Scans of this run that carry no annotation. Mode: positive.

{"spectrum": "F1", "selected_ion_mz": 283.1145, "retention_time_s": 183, "mzs": [97.1018, 99.0468, 99.0804, 111.0777, 123.0847, 125.0998, 137.0622, 143.0957, 155.0294, 162.0473, 181.0408, 192.0635, 219.0742, 236.0893, 252.1138, 262.0804, 265.1660, 267.2093, 272.0795, 281.1085, 281.1648, 283.1161], "intensities": [11, 18, 9, 11, 10, 10, 11, 11, 9, 9, 10, 10, 10, 13, 10, 10, 11, 12, 13, 14, 10, 100]}

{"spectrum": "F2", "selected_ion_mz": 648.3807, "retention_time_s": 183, "mzs": [126.0555, 131.0794, 133.0843, 153.0556, 175.0626, 181.0395, 285.1454, 297.0940, 299.0949, 307.0719, 364.1785, 365.0287, 367.1740, 382.6853, 471.7324, 510.7391, 548.6658, 631.3498, 632.3568, 644.0079, 645.7596, 648.3786], "intensities": [30, 27, 48, 26, 27, 28, 38, 26, 26, 29, 32, 27, 46, 26, 27, 31, 37, 62, 28, 29, 27, 100]}

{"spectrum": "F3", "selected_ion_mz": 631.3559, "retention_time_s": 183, "mzs": [99.0487, 117.0730, 133.0889, 198.0855, 243.1239, 263.0468, 283.1081, 305.1902, 315.0832, 326.1815, 327.2558, 348.1007, 370.1014, 397.2380, 418.1383, 424.2012, 446.1952, 481.2919, 520.1717, 523.1819, 629.3171, 631.3507], "intensities": [32, 38, 57, 34, 59, 37, 49, 33, 33, 31, 32, 33, 32, 33, 32, 45, 32, 35, 35, 35, 100, 67]}

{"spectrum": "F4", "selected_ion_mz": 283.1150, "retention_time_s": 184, "mzs": [89.0620, 107.0730, 109.0775, 137.0634, 137.0914, 164.1441, 167.1040, 183.1011, 187.0506, 193.0950, 200.2483, 202.1092, 208.1334, 209.0464, 235.0630, 236.0744, 236.1124, 239.0956, 254.0458, 264.1083, 267.1051, 283.1160], "intensities": [6, 6, 7, 7, 6, 6, 6, 11, 6, 8, 6, 6, 7, 7, 8, 6, 7, 7, 6, 6, 6, 100]}

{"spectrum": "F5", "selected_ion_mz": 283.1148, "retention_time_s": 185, "mzs": [99.0447, 107.0709, 124.0503, 125.0953, 143.0694, 146.0498, 147.0678, 163.1117, 179.1026, 181.1214, 184.0924, 189.1624, 194.1047, 210.0565, 215.0908, 229.9571, 245.0576, 245.1364, 247.1398, 248.2650, 265.2597, 283.1133], "intensities": [6, 7, 7, 7, 7, 7, 7, 6, 6, 7, 6, 6, 7, 7, 7, 8, 7, 10, 6, 9, 6, 100]}

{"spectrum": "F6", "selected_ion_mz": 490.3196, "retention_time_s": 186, "mzs": [99.0843, 103.0731, 121.0837, 129.0548, 133.0849, 135.0808, 137.0518, 147.1015, 171.1108, 177.1107, 181.0866, 181.1268, 183.1442, 213.1767, 244.0948, 267.1671, 268.1523, 272.1089, 473.2886, 473.3741, 488.2727, 490.3169], "intensities": [27, 64, 30, 25, 29, 25, 28, 47, 32, 46, 27, 26, 25, 34, 28, 27, 26, 42, 38, 47, 26, 100]}

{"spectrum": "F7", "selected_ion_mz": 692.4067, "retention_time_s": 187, "mzs": [115.0407, 133.0842, 135.1179, 156.0735, 189.1981, 211.0316, 283.0278, 305.1693, 307.1311, 309.1420, 351.2492, 393.1742, 407.2075, 429.7341, 454.6541, 481.1306, 498.2419, 574.2744, 675.3765, 676.3965, 677.2625, 692.4062], "intensities": [19, 48, 18, 20, 20, 19, 18, 18, 19, 24, 17, 20, 18, 18, 21, 17, 20, 20, 22, 28, 20, 100]}

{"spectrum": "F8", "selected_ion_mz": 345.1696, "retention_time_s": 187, "mzs": [89.0602, 91.0522, 129.0978, 131.0521, 137.0605, 155.0714, 163.0733, 164.0692, 177.0881, 190.9988, 209.1414, 227.0526, 229.1440, 236.0768, 252.1580, 301.0899, 311.1190, 315.1149, 319.1008, 326.7346, 328.1843, 339.1171], "intensities": [45, 63, 36, 38, 71, 36, 100, 36, 95, 37, 41, 41, 42, 53, 39, 60, 43, 45, 49, 44, 39, 41]}

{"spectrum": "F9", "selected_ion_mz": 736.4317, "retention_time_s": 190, "mzs": [99.0422, 125.0551, 133.0863, 177.1145, 217.0805, 221.1352, 250.1193, 251.1925, 289.1805, 297.1071, 301.1021, 322.1115, 325.0975, 367.1732, 415.1233, 415.1557, 525.1880, 548.2225, 603.2506, 719.4103, 720.4147, 736.4366], "intensities": [17, 21, 21, 30, 18, 18, 18, 18, 17, 17, 18, 19, 18, 23, 17, 17, 18, 18, 22, 34, 17, 100]}

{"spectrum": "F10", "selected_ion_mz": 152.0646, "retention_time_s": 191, "mzs": [105.0666, 109.0712, 121.0311, 123.0779, 139.0065, 142.9980, 149.9042], "intensities": [76, 28, 100, 79, 61, 64, 31]}

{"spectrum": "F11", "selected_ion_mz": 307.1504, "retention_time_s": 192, "mzs": [97.0586, 109.8928, 112.0728, 125.0974, 153.0406, 169.0342, 200.0878, 207.0850, 209.1497, 211.0700, 229.1287, 233.1512, 236.0743, 239.0801, 245.0803, 257.0327, 271.1711, 288.0493, 291.2633, 293.0710, 305.1533, 307.1520], "intensities": [22, 19, 19, 20, 19, 23, 26, 21, 20, 20, 20, 27, 23, 22, 25, 20, 20, 25, 20, 21, 26, 100]}

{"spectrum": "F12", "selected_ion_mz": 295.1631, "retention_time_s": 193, "mzs": [76.9833, 106.0488, 120.8757, 121.0703, 125.0528, 135.0852, 139.0470, 162.0747, 179.0776, 181.1291, 187.0818, 191.0753, 195.1276, 215.0699, 221.1026, 231.0945, 236.0801, 248.1768, 277.1564, 279.1809, 285.0943, 295.1638], "intensities": [9, 8, 10, 9, 9, 8, 30, 8, 8, 8, 8, 9, 9, 9, 8, 9, 8, 8, 13, 8, 11, 100]}

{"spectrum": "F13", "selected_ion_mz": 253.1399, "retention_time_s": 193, "mzs": [85.0998, 109.0628, 129.1087, 130.0251, 151.1087, 155.9734, 156.1001, 162.1000, 167.1115, 191.1495, 199.0822, 202.1060, 206.1646, 207.0979, 209.0173, 211.0917, 217.0921, 221.0967, 222.0808, 235.1173, 236.1229, 245.1204], "intensities": [80, 88, 61, 58, 100, 77, 84, 69, 88, 82, 70, 68, 81, 69, 59, 65, 84, 87, 73, 69, 88, 91]}

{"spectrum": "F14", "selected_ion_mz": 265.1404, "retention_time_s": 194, "mzs": [87.0584, 97.0957, 103.0781, 128.0763, 135.1153, 163.1104, 173.0643, 173.1030, 191.0643, 202.0862, 205.0814, 206.1218, 207.1420, 209.1130, 214.9417, 232.1443, 239.1013, 247.0976, 247.2039, 249.1110, 249.1408, 265.1395], "intensities": [14, 14, 21, 15, 12, 12, 25, 13, 14, 12, 11, 12, 13, 31, 14, 13, 13, 11, 12, 12, 19, 100]}

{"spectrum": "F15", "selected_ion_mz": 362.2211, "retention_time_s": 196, "mzs": [89.0601, 90.0589, 95.0479, 97.0643, 102.0686, 130.0659, 133.0856, 159.0896, 164.1063, 167.0498, 175.0911, 190.1421, 201.0335, 227.0615, 236.0702, 241.0356, 246.1080, 283.0773, 309.1612, 319.0693, 333.7273, 344.8621], "intensities": [100, 24, 24, 27, 33, 25, 32, 23, 31, 25, 28, 27, 23, 32, 34, 23, 30, 25, 34, 52, 26, 27]}

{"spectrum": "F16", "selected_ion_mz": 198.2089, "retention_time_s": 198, "mzs": [85.0669, 125.0907, 138.1290, 140.1414, 141.1443, 143.1479, 149.0268, 152.0438, 153.0898, 156.0754, 156.1474, 165.0698, 169.0807, 170.0825, 175.0808, 176.8290, 179.0538, 183.1498, 184.1111, 188.0730, 191.0809, 198.2071], "intensities": [19, 17, 24, 100, 29, 26, 31, 24, 23, 21, 25, 25, 21, 37, 31, 21, 27, 34, 27, 32, 22, 96]}

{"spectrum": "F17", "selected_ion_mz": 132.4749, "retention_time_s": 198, "mzs": [79.0163, 83.0838, 85.0850, 92.0564, 97.0057, 100.1128, 101.0329, 107.0173, 108.8782, 110.1409, 112.0223, 122.0304, 126.1200, 126.1378], "intensities": [86, 91, 97, 54, 55, 78, 100, 59, 26, 29, 61, 84, 66, 100]}

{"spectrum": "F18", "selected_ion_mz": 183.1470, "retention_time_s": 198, "mzs": [85.0302, 89.0563, 93.0700, 97.9680, 104.0279, 117.0728, 121.0201, 121.0627, 124.9951, 129.0118, 136.0853, 137.0610, 141.0058, 141.9705, 154.9969, 156.1376, 157.1386, 159.9741, 163.1167, 171.0717, 180.0954, 183.1485], "intensities": [8, 9, 8, 16, 10, 10, 8, 11, 8, 10, 10, 11, 8, 12, 8, 100, 35, 8, 9, 8, 8, 81]}

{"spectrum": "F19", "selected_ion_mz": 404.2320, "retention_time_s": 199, "mzs": [89.0584, 90.0684, 101.0568, 133.0867, 144.0779, 165.0596, 166.0884, 177.1113, 181.0540, 200.0963, 210.1105, 239.1477, 241.7926, 247.1103, 254.1336, 254.1537, 276.1590, 282.2988, 293.1396, 381.1967, 395.2249, 395.7201], "intensities": [58, 29, 28, 100, 58, 29, 54, 66, 28, 29, 32, 29, 33, 30, 32, 30, 30, 29, 29, 30, 68, 53]}

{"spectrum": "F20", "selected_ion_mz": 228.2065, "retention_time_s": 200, "mzs": [95.0809, 109.1002, 121.1054, 123.1136, 125.0974, 127.8830, 131.0791, 163.0024, 171.1211, 183.1473, 184.1569, 184.1756, 185.1483, 193.1253, 198.2138, 200.0990, 204.0296, 204.9620, 209.1612, 211.0990, 213.1155, 213.2026], "intensities": [41, 79, 40, 50, 36, 40, 43, 36, 44, 100, 82, 38, 49, 46, 50, 42, 38, 38, 38, 36, 42, 40]}

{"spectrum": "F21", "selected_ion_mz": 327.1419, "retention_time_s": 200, "mzs": [92.8745, 107.0482, 118.9103, 121.0988, 139.0697, 147.1110, 166.0776, 184.1353, 185.9579, 219.1738, 234.0657, 236.1231, 259.1276, 267.1178, 283.1544, 285.1247, 286.1184, 302.0514, 305.8116, 317.1432, 325.1902, 327.1418], "intensities": [6, 7, 7, 6, 6, 6, 8, 8, 7, 6, 6, 7, 6, 6, 6, 11, 7, 7, 7, 8, 10, 100]}

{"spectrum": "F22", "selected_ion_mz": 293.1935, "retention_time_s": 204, "mzs": [87.0405, 103.0735, 147.0996, 165.8084, 166.0312, 173.1167, 176.0629, 194.1208, 211.1201, 211.1492, 212.0889, 215.0152, 220.1304, 220.1546, 230.1087, 248.1109, 248.1610, 250.1283, 266.1760, 277.1570, 283.0843, 293.1919], "intensities": [33, 100, 65, 30, 27, 25, 31, 32, 68, 26, 42, 32, 41, 28, 29, 43, 29, 26, 28, 37, 33, 50]}

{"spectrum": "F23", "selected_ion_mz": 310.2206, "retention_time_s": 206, "mzs": [99.0623, 103.0751, 117.0956, 129.0900, 133.0862, 147.1009, 151.0354, 169.0986, 173.1093, 176.1342, 179.0509, 180.0658, 228.1034, 247.0882, 257.1899, 277.0558, 286.9669, 290.2020, 291.1476, 293.1977, 294.1936, 310.2188], "intensities": [13, 100, 26, 36, 36, 73, 20, 13, 25, 13, 14, 13, 22, 14, 14, 13, 13, 14, 14, 75, 18, 64]}

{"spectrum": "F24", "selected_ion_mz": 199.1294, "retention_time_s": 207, "mzs": [85.0631, 95.0838, 98.9813, 99.0436, 100.0779, 109.0670, 137.0623, 153.0798, 154.0641, 155.0686, 156.1349, 156.9556, 163.0683, 171.0820, 174.9762, 177.0854, 180.0952, 181.0301, 183.0793, 183.1454, 184.1487, 199.1292], "intensities": [14, 10, 12, 12, 9, 14, 19, 10, 10, 13, 11, 12, 9, 12, 9, 12, 10, 11, 10, 32, 11, 100]}

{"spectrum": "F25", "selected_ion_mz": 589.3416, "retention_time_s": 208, "mzs": [89.0606, 107.1264, 133.0849, 153.0554, 177.1127, 217.1040, 223.1174, 261.1090, 294.1780, 301.1091, 302.1310, 307.1446, 365.1839, 367.6878, 371.0767, 375.1915, 437.2371, 505.2677, 549.0236, 566.8425, 577.2643, 586.8290], "intensities": [75, 43, 100, 41, 56, 40, 41, 37, 54, 42, 40, 47, 41, 38, 39, 44, 40, 43, 44, 38, 38, 55]}

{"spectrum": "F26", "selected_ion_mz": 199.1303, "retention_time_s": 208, "mzs": [111.9718, 119.0925, 123.0801, 127.0751, 131.9021, 139.0041, 153.0357, 155.9810, 156.1350, 157.0529, 159.0673, 164.1033, 175.0282, 179.0990, 181.1186, 183.1040, 183.1487, 184.1462, 188.0948, 190.0930, 192.9569, 199.1304], "intensities": [17, 18, 17, 16, 17, 21, 20, 26, 19, 17, 22, 13, 19, 17, 17, 14, 32, 21, 18, 16, 8, 100]}

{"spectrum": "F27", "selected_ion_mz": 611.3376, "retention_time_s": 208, "mzs": [111.0461, 133.0863, 155.0726, 167.0731, 182.0588, 217.0952, 271.1094, 285.1377, 305.1632, 331.1729, 349.1869, 371.2452, 576.0995, 591.3433, 600.3372, 600.8253, 604.6725, 608.3197, 608.8235, 609.3148, 609.3438, 611.3299], "intensities": [14, 37, 17, 14, 14, 22, 15, 14, 17, 17, 15, 14, 14, 20, 32, 44, 15, 43, 41, 27, 29, 100]}

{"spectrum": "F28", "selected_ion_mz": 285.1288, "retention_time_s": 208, "mzs": [100.0462, 105.0299, 121.1011, 125.0965, 133.0965, 138.0963, 143.0978, 177.0802, 186.0908, 202.1036, 213.1591, 216.0830, 217.0513, 224.1281, 227.1076, 236.0651, 240.2402, 258.1398, 264.0791, 266.1487, 275.1404, 283.1445], "intensities": [79, 63, 72, 80, 65, 77, 100, 74, 78, 66, 80, 62, 71, 77, 67, 70, 62, 65, 81, 60, 76, 71]}

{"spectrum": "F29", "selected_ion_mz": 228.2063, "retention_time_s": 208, "mzs": [107.0852, 109.1023, 111.0459, 121.0645, 123.1247, 125.0952, 127.1042, 135.1226, 140.0914, 149.0584, 154.8386, 166.0290, 167.0936, 175.1465, 181.1155, 189.1213, 191.1016, 193.0894, 194.0879, 194.1516, 209.1134, 211.1311], "intensities": [26, 26, 35, 70, 31, 30, 49, 31, 36, 31, 30, 35, 29, 27, 100, 28, 49, 34, 30, 31, 47, 39]}

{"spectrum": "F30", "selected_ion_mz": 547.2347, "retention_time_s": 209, "mzs": [86.0984, 133.0849, 147.1133, 159.0947, 181.0569, 187.1063, 301.0960, 319.1570, 327.0896, 361.1642, 386.1610, 394.6686, 456.2779, 489.5202, 498.2629, 501.2493, 520.2702, 524.2828, 526.9859, 530.2476, 532.3094, 547.2350], "intensities": [14, 13, 22, 11, 14, 11, 20, 12, 13, 11, 12, 13, 12, 14, 12, 13, 12, 16, 12, 15, 11, 100]}

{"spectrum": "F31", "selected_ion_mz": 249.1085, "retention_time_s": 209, "mzs": [109.9657, 112.0727, 122.0830, 135.1245, 148.9199, 156.9955, 165.1233, 173.0193, 189.0856, 190.0901, 196.0952, 203.0596, 205.1128, 210.2463, 215.1750, 221.2504, 231.1490, 232.1702, 244.0852, 245.0645, 245.2170, 249.1117], "intensities": [6, 11, 14, 5, 15, 11, 12, 7, 17, 12, 11, 13, 12, 16, 6, 9, 9, 13, 8, 10, 9, 100]}

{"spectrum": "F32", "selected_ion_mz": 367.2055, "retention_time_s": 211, "mzs": [105.0746, 141.0930, 164.1108, 183.1493, 185.0427, 211.0975, 215.0875, 219.0766, 233.1146, 243.0614, 243.1327, 248.1362, 251.1263, 262.1442, 266.1017, 307.1617, 309.1927, 347.1881, 348.1518, 349.2010, 365.1896, 367.2041], "intensities": [22, 20, 20, 19, 21, 18, 21, 18, 18, 22, 22, 21, 66, 22, 19, 19, 21, 19, 21, 29, 38, 100]}

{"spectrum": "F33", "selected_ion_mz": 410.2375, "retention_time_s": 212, "mzs": [93.0297, 106.1185, 109.0712, 121.0966, 135.0761, 137.0963, 155.0715, 170.1421, 173.0817, 173.1135, 199.1497, 205.1357, 217.1061, 223.0074, 231.0373, 238.8802, 261.1355, 276.1602, 393.2110, 408.2022, 408.2384, 410.2368], "intensities": [14, 18, 14, 15, 15, 14, 36, 17, 37, 14, 14, 14, 19, 15, 14, 14, 32, 18, 43, 15, 15, 100]}

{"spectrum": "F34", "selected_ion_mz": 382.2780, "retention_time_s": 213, "mzs": [89.0600, 91.0653, 103.0792, 129.0908, 133.0858, 147.0941, 151.0380, 161.1221, 163.1065, 183.1423, 210.0937, 213.9201, 233.0388, 247.0228, 271.1405, 289.9856, 321.1632, 333.1504, 357.2311, 373.7273, 377.0473, 380.1793], "intensities": [82, 71, 63, 70, 93, 69, 86, 90, 67, 100, 90, 84, 69, 74, 91, 69, 69, 76, 64, 83, 95, 87]}

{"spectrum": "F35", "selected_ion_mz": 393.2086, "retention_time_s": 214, "mzs": [111.0483, 137.0571, 139.0778, 150.0229, 151.0671, 155.0689, 155.1081, 156.0726, 171.0324, 173.0782, 205.1259, 217.1059, 218.1080, 224.1277, 236.0739, 237.0584, 261.1307, 305.1575, 349.1964, 372.1184, 391.2068, 393.2068], "intensities": [43, 34, 21, 22, 28, 81, 29, 31, 23, 39, 25, 71, 31, 24, 21, 23, 49, 44, 23, 40, 42, 100]}

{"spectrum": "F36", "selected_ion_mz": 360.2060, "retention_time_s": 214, "mzs": [95.9297, 106.8651, 124.0788, 144.0776, 151.0427, 155.0363, 167.0663, 181.0514, 197.0762, 204.0805, 209.1120, 221.2000, 260.1042, 278.1886, 301.0431, 314.0421, 317.1512, 320.1874, 329.0049, 342.1944, 343.2506, 358.1397], "intensities": [70, 61, 76, 78, 59, 69, 93, 93, 59, 63, 72, 61, 75, 69, 93, 59, 68, 61, 69, 81, 70, 100]}

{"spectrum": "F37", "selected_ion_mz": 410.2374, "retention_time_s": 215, "mzs": [77.9613, 86.1003, 113.0576, 137.0678, 143.1119, 153.0896, 155.0710, 167.0733, 173.0882, 217.0803, 225.1349, 247.1288, 249.1235, 274.1386, 283.1140, 294.1606, 315.1917, 387.0599, 388.1988, 391.2041, 393.2139, 395.2255], "intensities": [42, 41, 44, 44, 40, 49, 70, 41, 73, 44, 42, 38, 37, 37, 38, 40, 58, 40, 42, 52, 100, 42]}

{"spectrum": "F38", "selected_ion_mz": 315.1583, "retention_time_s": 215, "mzs": [80.0586, 107.0501, 132.0184, 132.1006, 157.0801, 184.0704, 187.1116, 199.0710, 211.0766, 214.9417, 215.0495, 239.0897, 241.1436, 259.0985, 279.1286, 281.1650, 285.0976, 286.1122, 288.1062, 297.2119, 299.2420, 313.1516], "intensities": [46, 41, 39, 35, 38, 41, 76, 38, 100, 43, 50, 43, 55, 37, 54, 52, 41, 39, 40, 37, 37, 40]}

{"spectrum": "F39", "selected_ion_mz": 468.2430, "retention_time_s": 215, "mzs": [129.0523, 151.0696, 155.0725, 157.0777, 160.0891, 173.0767, 181.0654, 217.1070, 235.1116, 239.0930, 259.0410, 274.0399, 293.1591, 309.1297, 323.1717, 367.1590, 375.9978, 403.9077, 433.2032, 434.2064, 451.2059, 465.2485], "intensities": [33, 21, 35, 23, 24, 51, 28, 100, 26, 29, 21, 22, 26, 22, 38, 24, 23, 26, 57, 43, 36, 23]}

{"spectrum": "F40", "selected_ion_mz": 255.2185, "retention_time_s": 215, "mzs": [85.0649, 97.0663, 105.0297, 115.0745, 123.1142, 133.0941, 136.0411, 154.1614, 165.9903, 169.0874, 180.0605, 185.1535, 191.1082, 195.2026, 197.1320, 210.1627, 215.1865, 218.0773, 220.2255, 227.1347, 235.0793, 255.2165], "intensities": [24, 20, 25, 24, 23, 24, 21, 51, 20, 22, 28, 22, 27, 21, 25, 29, 24, 20, 29, 23, 26, 100]}

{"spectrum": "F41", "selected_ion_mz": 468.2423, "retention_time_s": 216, "mzs": [133.0844, 137.0685, 155.0729, 165.0951, 167.0702, 173.0795, 174.0730, 175.0910, 217.1065, 235.1173, 239.0881, 240.0938, 249.1525, 251.1323, 254.1434, 261.1233, 285.1579, 359.7523, 386.1958, 433.2057, 451.2195, 465.2610], "intensities": [52, 41, 70, 41, 51, 48, 42, 40, 74, 88, 55, 51, 48, 42, 42, 100, 40, 42, 50, 65, 95, 47]}

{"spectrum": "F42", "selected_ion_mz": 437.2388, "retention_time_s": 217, "mzs": [90.0663, 109.0627, 122.0368, 123.0424, 129.0499, 155.0713, 173.0797, 193.1084, 235.1274, 239.0928, 245.0923, 250.1378, 261.1345, 265.0926, 269.1519, 305.1550, 321.1307, 349.1846, 350.1869, 381.2543, 435.2450, 437.2373], "intensities": [24, 26, 25, 46, 26, 100, 43, 26, 26, 80, 25, 29, 40, 26, 27, 38, 24, 31, 25, 24, 31, 89]}

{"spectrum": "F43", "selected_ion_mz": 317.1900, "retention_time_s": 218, "mzs": [80.0177, 86.0965, 97.9122, 107.0522, 107.0871, 149.0588, 150.0573, 154.0824, 167.1062, 210.1021, 232.9354, 241.1806, 245.0861, 247.0881, 251.2174, 259.0857, 261.1889, 266.0626, 281.1440, 283.1476, 313.1515, 317.1924], "intensities": [23, 21, 23, 34, 23, 23, 42, 20, 23, 22, 26, 29, 20, 20, 23, 39, 24, 23, 23, 20, 26, 100]}

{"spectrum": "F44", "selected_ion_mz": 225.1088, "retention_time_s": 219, "mzs": [97.9714, 105.0340, 119.0839, 125.0930, 127.0392, 127.0718, 127.0908, 127.1177, 135.1154, 137.0983, 153.0899, 163.1142, 184.0734, 185.0835, 189.1295, 192.0964, 193.0729, 196.0008, 198.1412, 209.1498, 218.0776, 225.1094], "intensities": [20, 16, 19, 17, 17, 19, 23, 16, 18, 17, 17, 16, 26, 18, 19, 28, 19, 17, 16, 17, 24, 100]}

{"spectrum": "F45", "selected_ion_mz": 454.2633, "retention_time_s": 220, "mzs": [101.0569, 109.1024, 133.0865, 155.0698, 173.0807, 217.1055, 225.1031, 237.1096, 237.9718, 239.0877, 239.1187, 240.0944, 241.0993, 261.1332, 277.0861, 305.1549, 370.0971, 437.2392, 438.2359, 450.7074, 451.2601, 454.2663], "intensities": [6, 4, 6, 16, 22, 14, 4, 10, 4, 100, 12, 12, 7, 12, 6, 7, 5, 31, 12, 5, 5, 67]}

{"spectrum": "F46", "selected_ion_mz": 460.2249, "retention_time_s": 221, "mzs": [89.0676, 110.0658, 125.0974, 180.0954, 183.1387, 221.1915, 235.0965, 237.1051, 239.0903, 258.0504, 260.0726, 268.0610, 269.1133, 277.1453, 294.2122, 330.1711, 352.9273, 396.1316, 420.2426, 427.1824, 458.7232, 460.2309], "intensities": [64, 71, 70, 86, 56, 64, 59, 64, 100, 60, 56, 68, 66, 69, 56, 59, 56, 58, 65, 60, 74, 57]}

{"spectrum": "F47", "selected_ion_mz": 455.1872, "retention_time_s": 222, "mzs": [110.0720, 111.0775, 167.0756, 179.0431, 221.1412, 232.1324, 234.1052, 239.0887, 240.0907, 241.0906, 268.3375, 272.1348, 288.1234, 290.0939, 314.2151, 327.1006, 328.0540, 346.1075, 437.0956, 437.2083, 453.2842, 455.1843], "intensities": [12, 9, 8, 8, 9, 14, 8, 100, 16, 10, 8, 9, 9, 8, 8, 9, 10, 8, 8, 14, 24, 12]}

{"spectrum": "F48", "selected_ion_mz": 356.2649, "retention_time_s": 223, "mzs": [87.0770, 89.0596, 90.0646, 103.0769, 104.0846, 123.1197, 131.1037, 132.1053, 133.0862, 140.0960, 147.0988, 163.0760, 167.0704, 175.1364, 182.0292, 233.0843, 260.0852, 297.1991, 337.0951, 339.2337, 340.2241, 356.2674], "intensities": [8, 10, 9, 16, 8, 8, 9, 15, 11, 10, 20, 8, 18, 9, 9, 9, 8, 8, 8, 17, 8, 100]}

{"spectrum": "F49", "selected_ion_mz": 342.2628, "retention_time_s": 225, "mzs": [82.0750, 107.0514, 109.1002, 111.0753, 137.0655, 140.1483, 143.1024, 151.1039, 171.0992, 173.1176, 176.0815, 207.1362, 224.0624, 245.0769, 247.0976, 250.8459, 272.0985, 273.1817, 294.8395, 301.0742, 321.2307, 342.2637], "intensities": [9, 12, 8, 7, 8, 8, 7, 7, 9, 7, 7, 7, 7, 9, 7, 9, 8, 8, 8, 7, 7, 100]}

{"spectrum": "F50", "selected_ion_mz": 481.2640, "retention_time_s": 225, "mzs": [89.0609, 127.0749, 133.0873, 151.1112, 153.0872, 155.0700, 165.9212, 173.0813, 177.1069, 217.1060, 234.1415, 239.0835, 261.1263, 267.1588, 304.3114, 305.1574, 333.2191, 349.1834, 393.2097, 402.1399, 479.2191, 481.2664], "intensities": [34, 20, 32, 22, 20, 80, 28, 74, 30, 59, 24, 20, 71, 28, 24, 69, 24, 55, 27, 20, 36, 100]}

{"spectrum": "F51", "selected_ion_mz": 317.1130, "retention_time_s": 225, "mzs": [83.8992, 97.0318, 107.0489, 149.0873, 155.0314, 158.9926, 164.0293, 170.0668, 176.0604, 179.0217, 185.0364, 186.0418, 189.1274, 195.9170, 225.1319, 231.0060, 231.0312, 251.1955, 267.0314, 281.1741, 291.0444, 317.1151], "intensities": [23, 28, 41, 25, 26, 30, 26, 24, 26, 22, 24, 21, 35, 27, 25, 22, 26, 23, 25, 22, 34, 100]}

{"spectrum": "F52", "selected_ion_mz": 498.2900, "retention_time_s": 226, "mzs": [82.0523, 89.0552, 143.1001, 155.0688, 173.0828, 174.8598, 185.1618, 197.1238, 199.0959, 239.0865, 257.2047, 261.1325, 279.0781, 281.1701, 291.1241, 305.1595, 398.1517, 421.2290, 425.1876, 449.1890, 481.2692, 498.2934], "intensities": [26, 45, 27, 34, 37, 24, 25, 29, 27, 24, 24, 38, 23, 24, 27, 36, 23, 23, 27, 24, 30, 100]}

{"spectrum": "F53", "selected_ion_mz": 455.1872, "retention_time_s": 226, "mzs": [102.0665, 123.1109, 143.1168, 159.1248, 199.1384, 200.1074, 206.0934, 210.1225, 238.9539, 239.0883, 240.0914, 241.0943, 254.1501, 255.1430, 260.9965, 277.1322, 325.2157, 378.2371, 414.2650, 435.2771, 453.2427, 453.2813], "intensities": [6, 7, 7, 6, 9, 7, 6, 7, 6, 100, 11, 6, 8, 7, 6, 9, 6, 6, 8, 7, 13, 29]}

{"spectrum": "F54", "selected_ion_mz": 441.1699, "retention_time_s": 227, "mzs": [102.0906, 111.0398, 115.0746, 133.0791, 139.0697, 153.0995, 163.1014, 222.2303, 266.0499, 291.1172, 293.1763, 316.0996, 321.1703, 354.1605, 377.2133, 396.2460, 404.2516, 410.1323, 424.2617, 439.2043, 439.2343, 439.2501], "intensities": [59, 62, 58, 56, 72, 60, 67, 79, 66, 57, 57, 58, 61, 73, 64, 61, 59, 68, 57, 67, 85, 100]}

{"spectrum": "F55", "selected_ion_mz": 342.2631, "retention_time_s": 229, "mzs": [83.0513, 90.9954, 95.0831, 123.1192, 125.0598, 140.1405, 161.0998, 181.0654, 184.1366, 193.1367, 199.0463, 203.1318, 221.0914, 239.0972, 247.1765, 250.0853, 279.1253, 287.0621, 294.2127, 301.0529, 319.0627, 342.2647], "intensities": [4, 4, 3, 18, 5, 7, 4, 4, 6, 4, 4, 3, 4, 4, 3, 4, 3, 4, 4, 4, 4, 100]}

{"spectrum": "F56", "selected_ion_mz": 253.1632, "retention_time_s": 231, "mzs": [86.0727, 89.0581, 103.0727, 123.0294, 123.1098, 125.1307, 133.0849, 134.0891, 147.0988, 173.0953, 176.0369, 177.1088, 179.0777, 195.1167, 209.0663, 211.0745, 230.1227, 236.2056, 241.1222, 243.1054, 246.1145, 253.1624], "intensities": [33, 30, 50, 31, 28, 29, 31, 30, 34, 29, 30, 44, 34, 28, 30, 28, 29, 28, 41, 28, 34, 100]}

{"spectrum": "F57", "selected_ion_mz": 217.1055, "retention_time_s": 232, "mzs": [85.0612, 89.0280, 101.0627, 105.0297, 111.0441, 111.0711, 125.0861, 129.0562, 137.0538, 155.0686, 157.0602, 168.0507, 173.0808, 183.0900, 194.0876, 199.0962, 199.1242, 205.0728, 205.1013, 207.0760, 215.1078, 217.1038], "intensities": [17, 13, 14, 15, 54, 13, 15, 15, 17, 31, 20, 13, 100, 14, 16, 16, 12, 17, 16, 14, 16, 78]}

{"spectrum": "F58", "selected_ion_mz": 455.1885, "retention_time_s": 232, "mzs": [139.0508, 216.1253, 231.1337, 235.0914, 238.9691, 239.0867, 239.1267, 240.0899, 255.2158, 281.1373, 282.0880, 297.1514, 340.1089, 357.1030, 367.1119, 370.1538, 389.2569, 391.1732, 397.8777, 434.2501, 453.2439, 453.2712], "intensities": [8, 8, 8, 9, 7, 100, 8, 15, 9, 7, 7, 7, 9, 13, 7, 7, 8, 8, 9, 8, 18, 10]}

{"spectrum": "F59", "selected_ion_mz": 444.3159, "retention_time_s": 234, "mzs": [85.0668, 103.0754, 111.0775, 131.1062, 133.0913, 147.1026, 173.1135, 175.1336, 183.0821, 189.0419, 212.1270, 239.0953, 245.1347, 249.1895, 255.2255, 339.2299, 358.1145, 371.8389, 385.2377, 389.2533, 427.2814, 444.3137], "intensities": [7, 27, 9, 8, 7, 20, 7, 17, 7, 8, 8, 8, 11, 8, 9, 8, 10, 9, 8, 7, 10, 100]}

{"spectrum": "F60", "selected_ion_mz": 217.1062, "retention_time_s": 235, "mzs": [86.0027, 89.0620, 96.0897, 101.0609, 103.0752, 110.1035, 111.0434, 124.0838, 125.0997, 129.0480, 129.0661, 137.0635, 147.0668, 152.0758, 155.0695, 156.0715, 164.0856, 173.0789, 174.0822, 195.0503, 198.1749, 217.1043], "intensities": [12, 10, 10, 11, 11, 12, 27, 12, 12, 10, 13, 12, 12, 18, 12, 18, 10, 29, 13, 12, 10, 100]}

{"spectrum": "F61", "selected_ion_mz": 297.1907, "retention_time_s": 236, "mzs": [87.0456, 89.0589, 103.0753, 103.0941, 108.0887, 109.1170, 133.0842, 141.0853, 147.1004, 172.1161, 176.0714, 176.8318, 177.1081, 189.0405, 191.1287, 218.0777, 219.1800, 239.1141, 245.1956, 246.0649, 279.1948, 297.1870], "intensities": [15, 23, 51, 26, 14, 18, 18, 16, 39, 14, 15, 14, 14, 14, 22, 14, 15, 15, 15, 14, 14, 100]}

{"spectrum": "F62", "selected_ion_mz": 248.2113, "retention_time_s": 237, "mzs": [97.0881, 100.1041, 109.0610, 123.1170, 124.0880, 131.0680, 140.1468, 152.0637, 154.1594, 155.1012, 159.1152, 166.0830, 173.0930, 175.0811, 178.0898, 188.1196, 209.1156, 225.1027, 226.1239, 233.1030, 245.0993, 248.2106], "intensities": [9, 8, 7, 19, 10, 7, 9, 9, 8, 14, 9, 8, 7, 7, 7, 8, 10, 8, 8, 8, 7, 100]}

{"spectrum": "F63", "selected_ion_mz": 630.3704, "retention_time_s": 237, "mzs": [105.0810, 111.0400, 133.0883, 155.0695, 167.1016, 173.0829, 181.0868, 209.0828, 217.1082, 255.1150, 261.1305, 262.1706, 305.1597, 306.1634, 394.1564, 443.1687, 491.2294, 495.2690, 612.0182, 613.3543, 614.7852, 630.3665], "intensities": [13, 12, 17, 19, 14, 41, 12, 24, 19, 12, 21, 15, 25, 22, 12, 18, 12, 12, 16, 13, 15, 100]}

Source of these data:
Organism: Homo sapiens
MS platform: maXis
Study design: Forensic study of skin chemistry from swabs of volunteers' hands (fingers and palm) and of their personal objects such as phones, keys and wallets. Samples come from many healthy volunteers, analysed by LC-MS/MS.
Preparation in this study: Moist swabs (50% ethanol) extracted in ethanol-water 1:1; reverse phase C18 LC, positive electrospray on a maXis Impact HD QTOF; amitriptyline as internal standard.
Material: skin swab, pinky finger
Method: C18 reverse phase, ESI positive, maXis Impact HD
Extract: ethanol-water (1:1)
Clinical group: healthy
Title: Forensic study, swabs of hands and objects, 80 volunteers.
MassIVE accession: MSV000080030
